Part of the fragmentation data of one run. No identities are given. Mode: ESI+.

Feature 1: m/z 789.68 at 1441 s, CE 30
strong (>30%): 68.03 68.19 70.94 77.32 127.73 132.85 225.33 233.01 301.49 362.94

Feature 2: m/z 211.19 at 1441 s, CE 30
strong (>30%): 56.63 58.70 68.35 68.89 77.95 78.09 85.35 87.54 121.52 130.07

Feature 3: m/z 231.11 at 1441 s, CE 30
strong (>30%): 57.06 63.02 68.18 73.77 74.11 89.02 92.97 99.85 182.44 224.54

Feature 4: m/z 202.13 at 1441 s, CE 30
strong (>30%): 65.58 70.74 84.61 89.11 92.44 102.79 115.27 115.49 124.15 195.04

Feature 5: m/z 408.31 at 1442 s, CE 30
strong (>30%): 62.76 62.85 68.32 84.42 90.34 93.13 150.71 194.26 248.85 301.49

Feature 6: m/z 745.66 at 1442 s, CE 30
strong (>30%): 58.72 63.43 63.43 97.25 225.46 301.49 334.30 373.10 408.28 705.69

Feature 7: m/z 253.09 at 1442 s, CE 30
strong (>30%): 62.32 65.56 74.10 74.12 94.91 139.84 142.30 150.62 184.59 225.59

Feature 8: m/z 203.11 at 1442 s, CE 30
strong (>30%): 58.43 61.66 62.82 65.41 77.34 83.92 96.35 145.19 145.95

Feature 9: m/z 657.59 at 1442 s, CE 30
strong (>30%): 57.59 62.96 68.22 68.23 84.54 97.42 103.80 175.64 301.49 352.92

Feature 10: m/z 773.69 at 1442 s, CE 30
strong (>30%): 62.82 65.36 72.51 80.73 161.75 199.62 224.97 230.64 283.87 671.78

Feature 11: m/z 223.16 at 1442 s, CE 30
strong (>30%): 58.82 63.43 64.45 65.99 88.79 94.45 131.14 153.59 173.68 218.53

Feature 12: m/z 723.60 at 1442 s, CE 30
strong (>30%): 74.17 222.96
medium (5-30%): 68.22 68.58 71.13 95.14 150.22 319.54 351.59 507.46

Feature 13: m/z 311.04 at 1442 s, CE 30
strong (>30%): 62.93 65.43 82.09 92.90 115.36 176.65 223.56 223.57 250.10 301.49

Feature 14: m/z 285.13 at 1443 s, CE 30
strong (>30%): 68.77 121.70 172.19 223.55 223.56 232.61 270.71
medium (5-30%): 63.01 63.56 276.69

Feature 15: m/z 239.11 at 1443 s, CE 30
strong (>30%): 56.91 61.95 81.61 102.10 141.15 161.39 174.00 205.37 225.64 225.65

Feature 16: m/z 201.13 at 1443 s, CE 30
strong (>30%): 66.35 68.37 71.15 72.04 91.12 102.10 119.83 127.84 146.43 155.51

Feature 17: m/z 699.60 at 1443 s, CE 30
strong (>30%): 68.71 86.24 103.19 138.33 174.59 301.48 301.50 374.84 408.36 421.88

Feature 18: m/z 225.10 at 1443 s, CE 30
strong (>30%): 71.15 222.38
medium (5-30%): 63.03 74.68 77.49 83.14 133.77 137.23 166.05 224.89

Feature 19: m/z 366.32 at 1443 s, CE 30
strong (>30%): 222.58 301.49
medium (5-30%): 60.54 62.91 65.43 65.47 101.94 117.39 250.68 283.31

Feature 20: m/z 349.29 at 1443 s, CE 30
strong (>30%): 62.64 62.75 62.89 65.48 68.17 131.50 224.29 281.53 301.49 314.57

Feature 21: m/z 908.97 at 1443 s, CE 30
strong (>30%): 73.59 87.57 143.05 301.49
medium (5-30%): 108.51 111.26 153.14 218.25 329.42 393.67

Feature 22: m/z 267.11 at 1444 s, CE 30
strong (>30%): 65.69 68.37 74.18 74.24 84.84 106.93 109.96 124.35 171.57 197.06

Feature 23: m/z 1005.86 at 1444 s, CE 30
strong (>30%): 77.22 107.75 120.56 130.42 182.08 224.21 224.22 314.73 367.83 443.42

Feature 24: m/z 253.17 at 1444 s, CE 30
strong (>30%): 54.98 56.11 62.90 65.48 70.92 146.96 147.02 157.04 211.31 225.27

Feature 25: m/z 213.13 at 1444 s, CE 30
strong (>30%): 52.34 53.30 62.85 65.39 68.07 68.09 70.91 77.26 80.73 159.52

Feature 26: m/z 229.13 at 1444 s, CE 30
strong (>30%): 55.97 63.48 71.70 85.31 86.67 90.36 99.93 116.09 224.79 224.80

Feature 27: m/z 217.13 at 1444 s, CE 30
strong (>30%): 50.87 62.95 68.09 68.19 76.47 94.73 114.62 141.55 150.34 208.70

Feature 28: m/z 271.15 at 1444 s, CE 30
strong (>30%): 222.73
medium (5-30%): 52.85 62.89 68.21 80.96 100.82 107.53 143.42 152.37 206.14

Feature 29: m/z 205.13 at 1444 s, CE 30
strong (>30%): 61.99 65.15 77.31 97.28 154.02 200.75

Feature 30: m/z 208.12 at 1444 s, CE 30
strong (>30%): 61.62 78.06 85.18 88.19 93.45 103.93 104.41 118.15 128.60 164.65

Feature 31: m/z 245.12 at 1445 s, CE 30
strong (>30%): 221.91
medium (5-30%): 57.36 58.31 62.89 62.90 68.23 77.34 150.66 179.17 187.90

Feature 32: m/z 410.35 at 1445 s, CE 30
strong (>30%): 221.80 221.81 301.49
medium (5-30%): 54.93 63.57 64.80 65.52 74.06 268.49 323.12

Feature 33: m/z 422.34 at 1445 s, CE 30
strong (>30%): 57.25 68.06 79.80 86.98 89.47 100.17 102.17 132.40 188.07 225.33

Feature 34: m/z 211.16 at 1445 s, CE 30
strong (>30%): 53.17 62.77 68.08 70.95 90.85 138.53 141.15 171.45 190.40 211.32

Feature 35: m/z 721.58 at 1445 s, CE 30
strong (>30%): 63.37 64.29 68.71 68.71 219.24 284.89 301.48 301.50 313.49 348.02

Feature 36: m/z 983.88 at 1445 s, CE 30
strong (>30%): 221.53 221.54
medium (5-30%): 68.23 74.52 100.37 108.03 261.25 301.48 336.74 393.87

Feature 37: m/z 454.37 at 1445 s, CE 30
strong (>30%): 67.56 68.24 68.25 145.50 157.78 172.76 221.70 226.90 301.48 374.45

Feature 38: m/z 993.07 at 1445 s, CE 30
strong (>30%): 124.18 231.71 284.65 301.48 301.50 632.62 689.99 732.76 771.74 860.69

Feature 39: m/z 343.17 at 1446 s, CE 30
strong (>30%): 71.15 74.24 80.99 102.45 114.95 117.40 123.06 222.57 222.58
medium (5-30%): 60.24

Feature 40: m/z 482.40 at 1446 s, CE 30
strong (>30%): 65.47 68.16 68.16 76.33 143.37 152.80 223.25 223.26 301.49 461.51

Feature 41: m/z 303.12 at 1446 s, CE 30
strong (>30%): 71.56 73.58 211.81 223.23 223.25
medium (5-30%): 60.63 61.49 62.08 63.40 65.98

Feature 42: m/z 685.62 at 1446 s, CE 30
strong (>30%): 79.71 187.26 207.13 301.49 652.37
medium (5-30%): 57.77 64.03 119.74 142.04 207.59

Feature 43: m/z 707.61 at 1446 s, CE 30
strong (>30%): 222.07 301.49
medium (5-30%): 62.89 65.54 71.01 71.66 82.19 86.58 106.24 448.21

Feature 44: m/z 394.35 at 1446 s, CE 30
strong (>30%): 65.36 68.05 73.96 75.17 84.39 97.30 122.56 168.03 225.39 234.76

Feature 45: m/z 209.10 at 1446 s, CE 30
strong (>30%): 65.36 68.12 75.80 77.23 84.40 91.07 107.15 115.26 133.76 145.14

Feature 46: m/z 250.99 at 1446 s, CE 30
strong (>30%): 56.61 58.75 66.01 66.06 68.67 71.66 98.18 159.03 224.25 224.26

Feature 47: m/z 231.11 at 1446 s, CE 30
strong (>30%): 68.20 222.88
medium (5-30%): 60.53 62.93 74.09 74.10 115.95 136.56 188.00 228.20

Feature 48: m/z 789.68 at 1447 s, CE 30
strong (>30%): 70.91 70.94 80.66 80.69 139.08 176.15 225.32 307.10 410.12 533.25

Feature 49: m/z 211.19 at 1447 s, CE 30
strong (>30%): 63.34 65.90 76.81 77.60 80.68 81.50 126.60 149.58 186.22 191.19

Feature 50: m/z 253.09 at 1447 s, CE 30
strong (>30%): 63.06 68.17 68.18 74.47 77.35 77.37 92.78 224.54 224.55 237.83

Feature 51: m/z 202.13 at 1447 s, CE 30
strong (>30%): 62.93 62.99 71.03 71.08 80.86 84.33 85.60 97.34 129.46 201.98

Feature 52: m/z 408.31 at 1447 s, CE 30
strong (>30%): 51.68 56.81 68.11 84.41 136.82 149.52 224.91 224.92 289.28 343.64

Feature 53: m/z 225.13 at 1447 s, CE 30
strong (>30%): 61.22 68.81 90.33 111.74 131.44 132.37 153.72 188.14 224.90 224.91

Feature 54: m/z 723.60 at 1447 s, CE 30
strong (>30%): 65.53 152.90 167.99 185.37 225.58 267.66 276.67 332.85 378.50 630.51

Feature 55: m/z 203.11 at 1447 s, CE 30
strong (>30%): 52.61 62.96 68.22 70.93 71.04 74.14 80.81 97.44 132.96 200.42

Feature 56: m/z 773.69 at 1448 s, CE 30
strong (>30%): 63.12 64.18 71.00 113.45 133.44 138.59 293.43 301.49 345.61 403.06

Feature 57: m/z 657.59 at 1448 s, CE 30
strong (>30%): 65.43 67.46 68.18 83.31 92.52 116.80 224.86 226.01 458.43 514.84

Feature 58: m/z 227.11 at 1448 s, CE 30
strong (>30%): 59.03 61.06 97.26 98.24 102.10 152.76 163.09 163.37 224.84 224.85

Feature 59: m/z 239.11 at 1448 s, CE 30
strong (>30%): 50.23 56.22 65.65 65.75 68.27 74.50 77.42 216.94 222.95 222.96

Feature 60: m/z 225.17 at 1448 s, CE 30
strong (>30%): 50.75 68.18 70.73 74.11 102.21 116.33 132.83 182.04 221.65 223.57

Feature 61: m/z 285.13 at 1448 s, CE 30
strong (>30%): 58.81 63.37 63.50 63.90 66.06 77.98 78.03 171.66 194.77 223.56

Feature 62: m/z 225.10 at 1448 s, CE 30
strong (>30%): 60.54 62.95 63.10 65.37 68.20 71.07 88.57 181.98 196.06 219.50

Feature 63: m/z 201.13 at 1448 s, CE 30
strong (>30%): 52.06 68.24 72.05 74.85 119.63 126.53 150.46 159.75 180.77 180.94

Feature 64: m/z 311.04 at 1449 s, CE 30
strong (>30%): 62.88 66.65 70.92 77.27 102.10 132.39 158.24 188.49 301.48 301.50

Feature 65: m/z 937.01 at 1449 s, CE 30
strong (>30%): 68.70 301.49 379.00
medium (5-30%): 65.78 74.72 153.50 172.24 336.17 363.60 825.30

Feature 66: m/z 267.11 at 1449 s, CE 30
strong (>30%): 222.38
medium (5-30%): 59.49 62.08 65.57 67.29 68.24 71.17 81.22 85.54 97.40

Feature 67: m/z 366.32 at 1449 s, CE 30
strong (>30%): 51.56 65.53 65.59 68.15 92.97 114.75 222.59 301.49 311.29 321.19

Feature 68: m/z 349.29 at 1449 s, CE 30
strong (>30%): 56.14 62.82 62.87 74.15 80.67 180.50 199.72 225.14 225.15 263.08

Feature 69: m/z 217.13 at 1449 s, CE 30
strong (>30%): 58.45 62.86 62.89 68.15 77.20 87.10 91.07 91.76 133.55 146.09

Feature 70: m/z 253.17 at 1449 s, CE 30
strong (>30%): 50.54 61.74 62.99 68.28 71.15 71.16 71.26 84.67 226.61 238.68

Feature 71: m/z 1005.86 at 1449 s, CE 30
strong (>30%): 70.97 77.28 89.45 131.13 136.97 224.97 301.48 342.87 655.67 691.27

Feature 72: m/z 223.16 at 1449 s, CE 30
strong (>30%): 58.19 62.82 65.32 65.35 68.03 73.94 77.16 78.05 81.74 91.67

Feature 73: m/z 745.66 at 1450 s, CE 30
strong (>30%): 58.66 65.98 81.35 85.03 297.70 301.48 301.50 345.11 578.17 686.85

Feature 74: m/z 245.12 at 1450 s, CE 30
strong (>30%): 65.47 68.18 71.02 71.04 202.47 223.83
medium (5-30%): 68.22 71.09 111.14 165.31

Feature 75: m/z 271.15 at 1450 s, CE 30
strong (>30%): 222.73
medium (5-30%): 62.99 63.01 68.14 84.88 116.58 144.79 159.08 229.68 238.06

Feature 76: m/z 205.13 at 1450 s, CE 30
strong (>30%): 63.86 65.36 68.07 79.52 119.28 133.59 134.38 140.91 148.09 172.89

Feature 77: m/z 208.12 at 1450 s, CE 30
strong (>30%): 60.96 65.96 68.54 68.71 69.58 71.68 75.88 87.92 91.94 182.60

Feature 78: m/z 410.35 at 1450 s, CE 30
strong (>30%): 59.00 62.91 68.12 74.05 75.19 77.30 119.90 225.32 225.33 293.48

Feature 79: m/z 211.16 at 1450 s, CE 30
strong (>30%): 54.39 62.04 62.98 65.12 68.18 68.21 68.23 68.27 109.11 165.58

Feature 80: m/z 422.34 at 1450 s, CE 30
strong (>30%): 54.63 57.54 65.42 84.86 88.39 158.53 177.55 224.80 243.69 367.58

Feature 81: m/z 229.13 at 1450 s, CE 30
strong (>30%): 54.48 63.42 68.67 102.10 127.21 140.83 145.07 149.04 162.55 224.79

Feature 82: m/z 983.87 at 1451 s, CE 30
strong (>30%): 70.66 77.01 79.92 124.66 301.48 388.10 691.67 722.35 743.12 971.03

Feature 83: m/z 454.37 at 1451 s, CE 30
strong (>30%): 221.78 301.49
medium (5-30%): 55.93 60.14 67.80 70.83 150.83 228.35 259.55 421.80

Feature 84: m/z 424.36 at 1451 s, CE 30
strong (>30%): 51.49 63.30 71.46 77.44 126.80 139.35 151.21 221.77 221.78 301.49

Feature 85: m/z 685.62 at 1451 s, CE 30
strong (>30%): 222.67
medium (5-30%): 62.85 71.02 74.07 77.33 77.42 87.71 128.15 280.58 344.99

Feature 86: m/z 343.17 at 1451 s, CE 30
strong (>30%): 102.10 223.25 301.49
medium (5-30%): 65.49 68.19 71.03 102.28 131.95 208.52 312.90

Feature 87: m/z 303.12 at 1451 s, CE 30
strong (>30%): 221.34
medium (5-30%): 62.97 64.75 84.55 93.72 150.54 160.42 227.30 290.99 301.50

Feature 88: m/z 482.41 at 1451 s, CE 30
strong (>30%): 62.82 70.96 77.31 146.19 190.20 222.57 222.58 223.87 301.49 379.39

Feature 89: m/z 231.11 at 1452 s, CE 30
strong (>30%): 62.95 62.98 68.23 71.07 97.47 102.51 105.78 113.53 140.38 143.13

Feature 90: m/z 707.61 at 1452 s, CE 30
strong (>30%): 222.06 222.07 301.50
medium (5-30%): 74.10 205.23 301.48 381.56 419.27 439.11 583.19

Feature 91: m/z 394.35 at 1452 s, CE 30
strong (>30%): 57.16 80.74 81.74 100.96 102.10 115.39 128.87 207.51 225.39 273.56

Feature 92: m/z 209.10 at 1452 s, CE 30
strong (>30%): 59.28 61.41 65.40 67.55 71.03 74.03 77.20 107.01 141.39 159.56

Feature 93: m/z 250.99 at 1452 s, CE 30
strong (>30%): 58.68 61.03 63.45 66.02 66.08 74.65 122.82 127.47 201.25 224.26

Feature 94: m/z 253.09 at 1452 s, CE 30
strong (>30%): 56.31 65.45 68.26 71.14 74.13 74.21 80.92 105.51 223.21 223.23

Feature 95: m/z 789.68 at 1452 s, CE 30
strong (>30%): 62.87 62.87 68.13 71.00 77.31 80.78 119.42 169.02 225.32 408.94

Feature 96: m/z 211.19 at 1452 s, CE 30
strong (>30%): 63.50 63.50 66.05 66.05 68.81 89.87 113.71 116.60 146.24 193.27

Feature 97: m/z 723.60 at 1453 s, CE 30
strong (>30%): 68.22 68.22 68.30 68.31 71.21 136.16 224.54 224.55 685.28 712.41

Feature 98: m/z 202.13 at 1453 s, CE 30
strong (>30%): 60.52 62.92 62.99 65.42 65.46 65.46 68.16 74.09 84.40 88.56

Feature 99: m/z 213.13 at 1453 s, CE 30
strong (>30%): 50.10 58.88 63.45 63.53 66.06 67.32 73.77 130.49 136.62 168.81

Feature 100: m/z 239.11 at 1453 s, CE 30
strong (>30%): 54.44 60.26 81.74 115.26 119.29 119.87 177.15 191.65 225.58 225.59

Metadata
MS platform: Thermo Q Exactive HF-X Orbitrap
Preparation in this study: Plasma fractionated by FPLC (Superose 6); lipids extracted with MTBE/methanol/water with SPLASH internal standard; reversed-phase C30 LC-MS, Q Exactive HF-X, polarity switching, 200-1400 m/z.
This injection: method: reversed phase C30, polarity switching; run type: pooled QC; chromatography: Reversed phase; Thermo Accucore C30 (150 x 2.1 mm, 2.6 µm); sec fraction: QC Pool; sample source: Plasma VLDL Fraction
Study: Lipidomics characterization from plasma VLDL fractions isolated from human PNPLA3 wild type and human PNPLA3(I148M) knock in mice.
